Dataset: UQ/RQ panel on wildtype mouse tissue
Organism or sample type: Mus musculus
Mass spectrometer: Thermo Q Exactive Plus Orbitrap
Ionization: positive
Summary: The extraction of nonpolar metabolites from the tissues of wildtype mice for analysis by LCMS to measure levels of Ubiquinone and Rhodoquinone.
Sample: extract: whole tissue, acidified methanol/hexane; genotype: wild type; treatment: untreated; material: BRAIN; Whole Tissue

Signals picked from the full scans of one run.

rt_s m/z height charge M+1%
683 770.536 7.8e4 - -
683 822.587 3.2e4 - -
683 607.510 2.7e4 - -
683 830.519 9.7e4 - -
683 845.538 3.1e4 - -
684 760.808 5.7e4 - -
684 849.480 3.1e4 - -
684 907.524 3.1e4 - -
684 773.538 8.3e4 - -
684 820.578 5.4e4 - -
684 600.500 3.2e4 - -
684 791.029 3.2e4 - -
684 862.517 4.8e4 - -
684 800.619 4.2e4 - -
684 819.577 3.9e4 - -
684 844.545 5.8e4 - -
684 761.301 3.1e4 - -
684 894.483 2.8e4 - -
685 822.591 3.1e4 - -
685 906.595 3.0e4 - -
685 911.570 4.4e4 - -
685 789.620 7.3e4 - -
685 910.547 3.5e4 - -
685 866.480 3.5e4 - -
685 912.552 3.2e4 - -
685 773.537 1.0e5 - -
685 771.514 2.9e4 - -
685 783.038 2.7e4 - -
685 820.596 5.9e4 - -
685 800.622 2.9e4 - -
685 918.536 2.9e4 - -
686 844.532 4.7e4 1 60
686 849.464 4.4e4 - -
686 928.582 3.4e4 - -
686 819.561 5.0e4 - -
686 734.670 3.2e4 - -
686 718.554 3.7e4 1 42
686 607.509 2.7e4 - -
686 842.557 2.7e4 - -
687 911.554 3.2e4 - -
687 941.479 3.2e4 - -
687 844.544 5.4e4 - -
687 889.567 3.2e4 - -
687 866.476 3.5e4 - -
687 787.483 3.2e4 - -
687 800.613 3.2e4 - -
687 708.521 2.7e4 - -
687 856.591 7.4e4 - -
688 889.580 3.2e4 - -
688 906.594 3.1e4 - -
688 863.526 2.5e4 - -
688 901.537 2.6e4 - -
688 925.506 3.2e4 - -
689 792.308 6.3e4 - -
689 820.596 5.8e4 - -
689 844.550 4.0e4 - -
